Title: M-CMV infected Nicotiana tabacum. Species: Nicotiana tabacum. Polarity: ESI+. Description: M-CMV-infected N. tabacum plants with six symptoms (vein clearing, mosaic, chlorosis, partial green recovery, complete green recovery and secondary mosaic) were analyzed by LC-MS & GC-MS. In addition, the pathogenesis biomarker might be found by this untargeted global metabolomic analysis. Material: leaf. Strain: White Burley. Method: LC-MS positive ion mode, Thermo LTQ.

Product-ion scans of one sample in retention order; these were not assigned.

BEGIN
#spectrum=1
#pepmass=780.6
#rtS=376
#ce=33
Product m/z	abundance
500.6	39
509.6	47
518.5	28
707.5	24
743.6	100
744.7	83
745.7	54
760.9	53
761.7	35
762.6	34
END

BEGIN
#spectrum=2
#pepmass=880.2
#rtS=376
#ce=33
Product m/z	abundance
287.2	13
575.7	17
578.7	17
579.7	100
601.7	27
602.7	17
605.7	20
607.8	73
833.7	13
861.7	23
END

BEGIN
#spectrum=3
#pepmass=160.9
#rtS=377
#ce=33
Product m/z	abundance
127.8	3
128.9	100
143.0	6
144.0	5
END

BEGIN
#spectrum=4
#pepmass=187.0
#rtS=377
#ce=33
Product m/z	abundance
87.9	5
151.2	9
153.8	16
155.1	49
159.0	3
168.2	17
169.0	100
170.0	19
173.1	5
186.9	3
END

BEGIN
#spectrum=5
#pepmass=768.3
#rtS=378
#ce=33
Product m/z	abundance
311.4	7
335.5	14
571.6	35
577.6	40
578.6	19
589.6	100
733.4	6
END

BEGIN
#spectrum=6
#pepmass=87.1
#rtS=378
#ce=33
Product m/z	abundance
85.9	4
86.9	100
END

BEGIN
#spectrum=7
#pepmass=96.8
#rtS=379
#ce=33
Product m/z	abundance
95.9	88
96.8	100
END

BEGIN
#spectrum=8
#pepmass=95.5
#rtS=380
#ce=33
Product m/z	abundance
94.9	100
END

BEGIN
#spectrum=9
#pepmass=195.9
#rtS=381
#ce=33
Product m/z	abundance
163.2	9
164.0	100
181.8	4
END

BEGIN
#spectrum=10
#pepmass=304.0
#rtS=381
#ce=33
Product m/z	abundance
199.1	20
270.9	4
272.0	3
285.2	4
286.8	100
END

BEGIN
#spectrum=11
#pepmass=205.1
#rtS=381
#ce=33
Product m/z	abundance
168.8	8
170.0	32
186.0	56
187.1	100
188.0	7
END

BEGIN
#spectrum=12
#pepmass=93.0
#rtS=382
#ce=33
Product m/z	abundance
56.8	1
61.0	2
64.0	1
73.7	2
76.9	1
93.1	100
END

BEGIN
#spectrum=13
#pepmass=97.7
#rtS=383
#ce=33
Product m/z	abundance
68.9	2
97.9	100
END

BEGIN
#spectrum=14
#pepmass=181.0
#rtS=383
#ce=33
Product m/z	abundance
132.1	5
133.1	62
134.0	100
135.1	22
148.0	3
148.9	21
162.2	10
163.0	38
164.1	3
END

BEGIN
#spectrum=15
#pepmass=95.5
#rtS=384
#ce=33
Product m/z	abundance
94.9	100
95.8	84
END

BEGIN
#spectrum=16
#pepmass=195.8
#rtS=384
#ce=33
Product m/z	abundance
163.9	100
181.8	4
END

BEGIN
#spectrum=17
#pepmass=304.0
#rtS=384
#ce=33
Product m/z	abundance
199.1	24
270.8	4
271.9	4
285.4	3
286.4	25
287.0	100
END

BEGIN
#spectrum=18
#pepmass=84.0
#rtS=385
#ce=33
Product m/z	abundance
83.1	3
83.9	100
END

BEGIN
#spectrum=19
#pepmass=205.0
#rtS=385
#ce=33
Product m/z	abundance
169.0	12
170.0	27
186.0	73
187.1	100
188.1	5
END

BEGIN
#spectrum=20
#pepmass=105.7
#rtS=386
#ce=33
Product m/z	abundance
57.9	1
59.8	3
72.9	3
78.1	1
86.9	4
88.0	7
88.9	3
105.8	100
END

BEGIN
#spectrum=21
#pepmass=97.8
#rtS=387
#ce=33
Product m/z	abundance
54.9	1
68.8	2
69.9	1
97.9	100
END

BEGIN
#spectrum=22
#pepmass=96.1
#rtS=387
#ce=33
Product m/z	abundance
68.9	1
78.9	1
95.8	100
END

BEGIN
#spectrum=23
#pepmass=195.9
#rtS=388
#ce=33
Product m/z	abundance
163.8	100
181.9	4
END

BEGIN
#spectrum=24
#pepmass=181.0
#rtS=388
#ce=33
Product m/z	abundance
132.0	3
133.0	65
134.0	100
135.1	20
148.8	10
162.2	9
163.0	40
164.1	3
END

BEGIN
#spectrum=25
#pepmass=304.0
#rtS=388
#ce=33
Product m/z	abundance
199.1	23
286.7	100
END

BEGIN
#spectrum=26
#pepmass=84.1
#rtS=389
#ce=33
Product m/z	abundance
83.9	100
END

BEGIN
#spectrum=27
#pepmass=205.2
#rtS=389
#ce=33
Product m/z	abundance
149.0	5
159.1	3
169.0	7
170.0	27
173.9	5
186.1	52
187.1	100
188.1	7
END

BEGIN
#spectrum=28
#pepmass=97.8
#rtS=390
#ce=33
Product m/z	abundance
55.0	1
68.9	2
97.9	100
END

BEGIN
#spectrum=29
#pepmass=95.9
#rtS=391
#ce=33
Product m/z	abundance
94.9	100
95.9	87
END

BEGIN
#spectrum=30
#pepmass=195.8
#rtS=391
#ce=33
Product m/z	abundance
163.9	100
181.7	4
END

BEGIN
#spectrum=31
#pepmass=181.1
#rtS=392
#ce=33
Product m/z	abundance
132.0	3
133.0	61
133.9	100
135.0	24
148.8	10
162.0	7
163.0	33
164.1	4
END

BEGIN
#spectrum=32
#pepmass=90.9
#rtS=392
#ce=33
Product m/z	abundance
89.9	100
90.9	18
END

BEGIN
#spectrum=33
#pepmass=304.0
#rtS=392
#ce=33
Product m/z	abundance
199.1	25
285.3	3
286.4	21
287.0	100
END

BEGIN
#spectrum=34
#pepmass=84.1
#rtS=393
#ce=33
Product m/z	abundance
83.8	100
END

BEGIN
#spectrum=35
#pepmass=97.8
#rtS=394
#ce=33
Product m/z	abundance
54.9	2
68.8	4
70.0	1
97.9	100
END

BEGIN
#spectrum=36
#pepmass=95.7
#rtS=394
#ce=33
Product m/z	abundance
95.0	100
95.9	74
END

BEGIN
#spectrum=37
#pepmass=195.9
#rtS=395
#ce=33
Product m/z	abundance
163.9	100
181.7	4
END

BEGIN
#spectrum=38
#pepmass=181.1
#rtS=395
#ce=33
Product m/z	abundance
132.9	63
134.1	100
135.0	19
149.1	9
161.9	7
163.0	28
END

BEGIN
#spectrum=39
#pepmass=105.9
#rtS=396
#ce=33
Product m/z	abundance
57.9	1
73.0	9
77.0	1
77.9	1
86.9	6
88.0	11
89.0	10
105.8	100
END

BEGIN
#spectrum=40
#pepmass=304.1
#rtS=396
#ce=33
Product m/z	abundance
199.1	20
286.0	5
286.8	100
END

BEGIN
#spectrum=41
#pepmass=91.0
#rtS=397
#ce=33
Product m/z	abundance
89.9	100
90.9	23
END

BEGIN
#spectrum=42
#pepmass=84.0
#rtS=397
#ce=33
Product m/z	abundance
82.8	2
83.8	100
END

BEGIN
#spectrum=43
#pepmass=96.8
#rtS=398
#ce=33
Product m/z	abundance
54.9	1
69.0	2
96.9	100
END

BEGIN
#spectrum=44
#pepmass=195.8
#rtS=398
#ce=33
Product m/z	abundance
163.1	7
164.0	100
181.9	3
END

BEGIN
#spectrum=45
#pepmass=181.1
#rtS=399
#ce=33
Product m/z	abundance
132.1	4
132.9	60
134.0	100
135.0	25
148.9	17
162.0	8
163.1	32
164.2	5
END

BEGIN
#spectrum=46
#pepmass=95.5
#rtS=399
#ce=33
Product m/z	abundance
94.8	100
95.9	80
END

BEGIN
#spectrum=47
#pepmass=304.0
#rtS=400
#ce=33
Product m/z	abundance
199.1	22
286.1	10
286.8	100
END

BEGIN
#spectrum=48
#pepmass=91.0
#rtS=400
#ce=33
Product m/z	abundance
89.9	100
90.9	24
END

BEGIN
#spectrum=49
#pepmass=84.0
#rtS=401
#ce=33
Product m/z	abundance
83.9	100
END

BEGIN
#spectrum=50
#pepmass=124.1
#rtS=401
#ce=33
Product m/z	abundance
67.8	10
105.9	5
106.9	100
124.0	65
END

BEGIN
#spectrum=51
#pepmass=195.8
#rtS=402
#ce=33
Product m/z	abundance
163.8	100
181.7	5
END

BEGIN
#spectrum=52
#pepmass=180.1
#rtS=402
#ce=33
Product m/z	abundance
132.0	12
133.0	78
134.1	74
135.0	22
146.8	6
151.0	7
152.2	4
160.9	10
162.3	26
163.0	100
END

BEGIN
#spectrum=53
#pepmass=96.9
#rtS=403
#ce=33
Product m/z	abundance
68.9	1
96.9	100
END

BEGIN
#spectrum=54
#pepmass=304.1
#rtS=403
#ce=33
Product m/z	abundance
199.1	19
286.2	8
286.8	100
END

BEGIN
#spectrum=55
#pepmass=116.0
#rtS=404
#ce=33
Product m/z	abundance
83.9	100
96.9	8
115.9	78
END

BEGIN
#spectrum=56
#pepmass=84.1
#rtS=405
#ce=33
Product m/z	abundance
83.9	100
END

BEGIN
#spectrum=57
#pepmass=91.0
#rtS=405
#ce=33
Product m/z	abundance
57.9	1
74.0	1
90.9	100
END

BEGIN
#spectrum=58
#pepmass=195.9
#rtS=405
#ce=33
Product m/z	abundance
163.1	8
163.9	100
181.7	4
END

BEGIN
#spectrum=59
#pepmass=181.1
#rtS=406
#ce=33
Product m/z	abundance
132.2	6
133.0	57
134.0	100
135.0	25
149.0	21
161.9	6
162.9	37
164.1	5
END

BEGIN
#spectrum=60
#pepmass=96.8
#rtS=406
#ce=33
Product m/z	abundance
78.9	1
97.0	100
END

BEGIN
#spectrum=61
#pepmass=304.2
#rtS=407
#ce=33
Product m/z	abundance
199.1	17
286.9	100
END

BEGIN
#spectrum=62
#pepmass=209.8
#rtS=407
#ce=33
Product m/z	abundance
135.0	3
164.0	6
177.1	4
177.9	100
191.0	3
192.3	4
193.1	6
195.8	5
END

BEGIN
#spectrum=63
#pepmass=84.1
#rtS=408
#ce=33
Product m/z	abundance
83.9	100
END

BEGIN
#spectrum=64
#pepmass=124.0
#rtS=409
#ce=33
Product m/z	abundance
67.8	10
106.0	4
106.9	100
123.9	63
END

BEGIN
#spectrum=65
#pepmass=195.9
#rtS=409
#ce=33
Product m/z	abundance
162.9	9
163.8	100
177.2	3
181.6	5
END

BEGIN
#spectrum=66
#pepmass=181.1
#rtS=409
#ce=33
Product m/z	abundance
132.1	5
133.0	56
134.1	100
135.0	25
136.1	3
149.0	18
162.0	7
163.0	23
164.0	3
END

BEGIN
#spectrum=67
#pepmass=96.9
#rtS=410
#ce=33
Product m/z	abundance
55.0	1
68.9	1
78.8	2
96.9	100
END

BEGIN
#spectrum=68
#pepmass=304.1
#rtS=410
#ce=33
Product m/z	abundance
199.1	19
286.0	9
286.9	100
END

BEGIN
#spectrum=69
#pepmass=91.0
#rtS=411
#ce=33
Product m/z	abundance
71.9	2
72.9	6
91.0	100
END

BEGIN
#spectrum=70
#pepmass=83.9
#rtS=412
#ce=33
Product m/z	abundance
83.8	100
END

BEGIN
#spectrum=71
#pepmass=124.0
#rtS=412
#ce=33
Product m/z	abundance
67.9	9
106.0	5
106.8	100
123.9	65
END

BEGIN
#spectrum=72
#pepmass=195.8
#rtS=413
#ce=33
Product m/z	abundance
163.1	36
164.0	100
177.0	8
178.0	8
179.1	5
181.8	6
END

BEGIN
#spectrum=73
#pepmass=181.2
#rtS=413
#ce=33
Product m/z	abundance
132.1	4
133.0	55
134.0	100
134.9	34
135.9	3
148.9	10
161.9	6
163.0	21
164.0	5
END

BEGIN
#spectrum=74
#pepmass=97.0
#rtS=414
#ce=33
Product m/z	abundance
54.9	1
68.9	1
78.9	2
96.9	100
END

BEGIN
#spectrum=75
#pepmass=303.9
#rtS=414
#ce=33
Product m/z	abundance
199.1	27
285.6	6
286.4	38
287.1	100
END

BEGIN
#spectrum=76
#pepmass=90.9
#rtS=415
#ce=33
Product m/z	abundance
57.9	1
71.9	1
72.9	3
74.1	1
90.9	100
END

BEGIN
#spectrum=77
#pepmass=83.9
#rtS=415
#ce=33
Product m/z	abundance
82.9	3
83.8	100
END

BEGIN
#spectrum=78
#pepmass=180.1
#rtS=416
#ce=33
Product m/z	abundance
132.1	13
132.9	73
133.9	81
135.0	19
146.8	8
150.9	9
152.0	4
161.0	10
162.0	22
163.0	100
END

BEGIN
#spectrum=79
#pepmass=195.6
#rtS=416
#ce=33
Product m/z	abundance
133.2	4
135.1	4
149.0	7
162.9	74
164.0	100
167.2	5
177.0	29
177.9	20
179.1	11
181.6	7
END

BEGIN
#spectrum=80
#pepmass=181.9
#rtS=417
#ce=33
Product m/z	abundance
133.1	50
134.1	100
135.0	36
136.0	4
149.0	4
161.9	3
163.0	5
163.9	12
END

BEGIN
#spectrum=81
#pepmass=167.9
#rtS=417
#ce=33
Product m/z	abundance
83.9	10
120.9	38
121.9	21
122.9	8
134.9	13
139.1	18
140.1	27
148.8	40
149.8	100
151.1	57
END

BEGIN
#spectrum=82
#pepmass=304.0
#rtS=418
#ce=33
Product m/z	abundance
199.1	20
286.2	8
286.9	100
END

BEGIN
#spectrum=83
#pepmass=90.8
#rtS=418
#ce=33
Product m/z	abundance
62.0	4
72.9	3
90.9	100
END

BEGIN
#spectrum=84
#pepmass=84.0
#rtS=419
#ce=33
Product m/z	abundance
83.8	100
END

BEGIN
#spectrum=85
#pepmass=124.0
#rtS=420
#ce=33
Product m/z	abundance
67.9	8
106.1	5
106.9	100
124.0	61
END

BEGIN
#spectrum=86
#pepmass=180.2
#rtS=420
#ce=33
Product m/z	abundance
132.0	6
133.0	74
134.0	100
135.0	28
150.9	5
152.0	3
160.9	11
162.1	21
163.1	73
END

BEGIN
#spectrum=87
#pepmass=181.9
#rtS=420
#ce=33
Product m/z	abundance
133.1	56
134.0	100
135.0	35
136.0	6
161.9	4
162.9	6
163.9	17
165.0	4
END

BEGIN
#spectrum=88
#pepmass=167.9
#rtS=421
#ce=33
Product m/z	abundance
83.9	14
120.9	30
122.0	17
132.0	7
134.9	6
139.1	14
140.0	25
148.9	30
149.9	100
150.9	66
END

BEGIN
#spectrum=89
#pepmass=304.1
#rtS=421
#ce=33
Product m/z	abundance
199.1	20
285.5	3
286.3	12
286.9	100
END

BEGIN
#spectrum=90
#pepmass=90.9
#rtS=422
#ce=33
Product m/z	abundance
89.9	100
90.8	18
END

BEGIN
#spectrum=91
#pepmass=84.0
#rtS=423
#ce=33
Product m/z	abundance
83.9	100
END

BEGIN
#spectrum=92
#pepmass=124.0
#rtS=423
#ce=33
Product m/z	abundance
67.9	10
106.9	100
123.9	61
END

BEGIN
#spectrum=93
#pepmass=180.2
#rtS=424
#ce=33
Product m/z	abundance
132.1	7
133.1	71
134.0	100
135.0	24
151.1	5
160.9	9
161.9	13
162.9	68
END

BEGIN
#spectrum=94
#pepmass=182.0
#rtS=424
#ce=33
Product m/z	abundance
133.0	48
134.0	100
135.1	39
136.1	7
162.1	3
163.2	8
163.9	20
END

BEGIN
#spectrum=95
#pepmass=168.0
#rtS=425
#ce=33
Product m/z	abundance
83.8	12
84.9	9
120.9	33
121.9	21
123.0	9
138.9	14
140.0	27
149.0	35
149.9	100
151.1	83
END

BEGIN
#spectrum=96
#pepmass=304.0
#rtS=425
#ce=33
Product m/z	abundance
199.0	19
286.8	100
END

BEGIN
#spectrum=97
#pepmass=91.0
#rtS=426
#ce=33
Product m/z	abundance
61.9	4
91.0	100
END

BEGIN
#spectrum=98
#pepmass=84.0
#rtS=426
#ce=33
Product m/z	abundance
83.9	100
END

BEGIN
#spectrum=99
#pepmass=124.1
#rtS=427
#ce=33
Product m/z	abundance
67.8	8
106.9	100
123.9	61
END

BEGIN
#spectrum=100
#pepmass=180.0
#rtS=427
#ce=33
Product m/z	abundance
132.0	10
133.0	66
134.0	67
135.1	22
146.7	5
151.0	9
151.9	5
161.0	14
162.0	20
163.1	100
END

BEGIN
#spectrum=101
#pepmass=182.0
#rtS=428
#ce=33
Product m/z	abundance
132.9	46
133.9	100
135.0	42
136.0	6
161.9	3
163.2	8
163.9	29
165.1	4
END

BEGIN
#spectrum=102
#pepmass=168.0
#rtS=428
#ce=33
Product m/z	abundance
83.8	15
85.0	5
120.9	35
122.0	24
122.9	7
139.0	14
140.0	32
149.1	51
150.0	100
151.2	92
END

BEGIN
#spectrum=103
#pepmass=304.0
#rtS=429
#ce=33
Product m/z	abundance
198.9	20
285.4	5
286.0	4
286.9	100
END

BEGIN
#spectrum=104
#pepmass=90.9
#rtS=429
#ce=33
Product m/z	abundance
72.1	3
73.0	5
90.9	100
END

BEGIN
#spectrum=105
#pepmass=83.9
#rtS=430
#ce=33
Product m/z	abundance
65.0	1
83.9	100
END

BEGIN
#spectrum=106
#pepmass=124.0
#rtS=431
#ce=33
Product m/z	abundance
67.8	9
106.1	5
107.0	100
123.9	63
END

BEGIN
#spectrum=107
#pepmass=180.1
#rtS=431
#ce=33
Product m/z	abundance
123.1	3
132.1	11
133.1	82
134.0	100
135.0	29
151.0	6
151.9	3
161.0	12
161.9	19
162.9	85
END

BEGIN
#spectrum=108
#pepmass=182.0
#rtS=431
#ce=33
Product m/z	abundance
133.0	46
134.0	100
134.9	38
135.9	5
163.2	8
163.9	21
165.0	3
END

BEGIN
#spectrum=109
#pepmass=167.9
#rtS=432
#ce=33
Product m/z	abundance
83.9	15
121.0	38
122.0	20
123.2	7
138.9	19
140.0	34
149.1	56
150.0	100
151.0	89
168.0	6
END

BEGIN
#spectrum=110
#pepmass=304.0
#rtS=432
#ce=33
Product m/z	abundance
199.1	21
286.0	14
286.9	100
END

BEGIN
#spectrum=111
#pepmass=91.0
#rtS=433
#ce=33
Product m/z	abundance
72.0	3
91.0	100
END

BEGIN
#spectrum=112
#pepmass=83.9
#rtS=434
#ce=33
Product m/z	abundance
83.8	100
END

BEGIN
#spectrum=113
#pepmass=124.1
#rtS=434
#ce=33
Product m/z	abundance
67.9	8
106.8	100
124.0	56
END

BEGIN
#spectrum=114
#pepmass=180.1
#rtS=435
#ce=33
Product m/z	abundance
123.0	4
132.2	13
133.1	96
134.0	100
135.1	31
151.0	6
152.1	5
161.0	19
162.1	36
163.1	96
END

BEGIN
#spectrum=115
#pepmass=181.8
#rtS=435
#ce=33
Product m/z	abundance
133.0	46
134.0	100
135.0	36
136.0	5
161.8	3
163.0	6
163.9	16
END

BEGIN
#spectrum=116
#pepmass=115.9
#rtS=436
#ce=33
Product m/z	abundance
83.9	100
86.8	3
87.9	4
96.9	11
98.0	3
115.9	76
END

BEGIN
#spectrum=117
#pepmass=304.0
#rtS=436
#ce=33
Product m/z	abundance
199.1	19
285.2	4
286.3	16
286.9	100
END

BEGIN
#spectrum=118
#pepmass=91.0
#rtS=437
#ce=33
Product m/z	abundance
72.9	6
90.9	100
END
